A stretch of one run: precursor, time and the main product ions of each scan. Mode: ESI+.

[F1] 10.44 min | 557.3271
m/z = 133.022 411.324 499.367 500.373 501.374 554.564
Int. = 33 9 100 28 5 5

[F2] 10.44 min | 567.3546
m/z = 133.021 264.269 270.276 282.278 300.284 311.309 499.369 500.371 550.541 565.324
Int. = 34 8 17 18 24 7 100 35 8 11

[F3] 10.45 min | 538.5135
m/z = 252.264 253.268 264.265 265.268 282.276
Int. = 9 5 100 19 15

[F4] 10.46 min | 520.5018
m/z = 121.100 234.023 252.266 253.266 264.266 265.271 282.273 351.019 463.303 518.297
Int. = 5 5 24 5 100 19 12 4 5 7

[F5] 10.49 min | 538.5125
m/z = 252.265 264.265 265.268 282.276
Int. = 10 100 21 15

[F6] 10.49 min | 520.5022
m/z = 82.065 109.102 237.108 252.263 253.262 264.265 265.268 282.278
Int. = 4 4 4 20 4 100 18 13

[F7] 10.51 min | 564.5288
m/z = 252.261 264.265 265.269 282.277
Int. = 8 100 20 14

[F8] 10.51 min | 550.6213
m/z = 123.115 244.114 253.269 268.302 298.346 299.010 462.992 547.332 548.607 550.620
Int. = 2 2 3 3 5 3 2 5 2 100

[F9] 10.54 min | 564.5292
m/z = 252.259 262.249 263.238 264.266 265.266 282.272 284.285 310.305 317.971 561.395
Int. = 6 34 10 100 22 19 10 7 9 9

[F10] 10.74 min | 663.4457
m/z = 383.137 439.201 440.202 495.260 496.263 551.319 552.328 607.383 608.378 663.446
Int. = 7 36 9 100 30 45 23 17 7 5

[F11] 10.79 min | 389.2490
m/z = 112.991 232.999 277.065 331.208 372.317 387.227 387.264 389.245
Int. = 5 6 5 5 7 33 17 100

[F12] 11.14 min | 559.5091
m/z = 147.077 189.066 195.095 204.999 207.002 209.076 247.016 294.272 351.000 559.509
Int. = 2 2 2 3 2 2 2 2 2 100

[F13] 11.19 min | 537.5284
m/z = 281.291 282.276 283.279 294.275 299.301 300.303
Int. = 20 100 30 8 16 5

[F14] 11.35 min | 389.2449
m/z = 147.001 162.045 163.017 176.064 187.026 215.122 230.111 333.166 387.240 389.246
Int. = 7 6 5 11 6 6 8 6 18 100

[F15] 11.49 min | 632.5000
m/z = 151.075 202.120 287.007 338.178 354.193 366.207 588.442 616.468 617.476 632.500
Int. = 9 14 7 14 8 13 11 20 19 100

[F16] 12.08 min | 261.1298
m/z = 97.079 110.064 132.089 137.114 160.087 164.107 178.108 190.097 206.116 261.129
Int. = 5 4 5 6 6 4 6 8 6 100

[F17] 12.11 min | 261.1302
m/z = 94.065 98.065 136.090 161.095 163.105 164.104 181.001 189.090 201.118 261.131
Int. = 8 7 7 9 7 12 8 10 7 100

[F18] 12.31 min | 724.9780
m/z = 582.011 602.022 681.955 683.951 685.951 701.960 702.962 703.960 704.960 711.960
Int. = 12 8 14 23 6 100 11 41 6 18

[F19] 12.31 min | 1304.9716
m/z = 683.950 685.941 701.962 702.961 703.958 704.961 711.953 713.963 1304.972
Int. = 17 9 100 21 38 8 10 5 19

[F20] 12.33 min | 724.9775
m/z = 582.013 602.026 681.956 683.950 685.943 701.960 702.965 703.960 711.958 713.951
Int. = 9 9 12 27 7 100 18 42 11 7

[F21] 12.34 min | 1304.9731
m/z = 683.953 685.956 701.960 702.968 703.962 704.962 711.959 713.955 1304.970
Int. = 25 6 100 14 49 6 10 6 21

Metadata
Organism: Mus musculus
Instrument: impact
Study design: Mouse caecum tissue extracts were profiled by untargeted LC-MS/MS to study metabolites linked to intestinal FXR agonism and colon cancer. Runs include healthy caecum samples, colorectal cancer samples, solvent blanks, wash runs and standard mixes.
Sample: extract: methanol-water (1:1); health: healthy; method: C18 RP-UHPLC, Bruker Maxis Impact, positive ESI; material: caecum tissue
Data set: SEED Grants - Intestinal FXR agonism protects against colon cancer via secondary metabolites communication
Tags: SEED Grants, Mouse, GNPS, Metabolomics
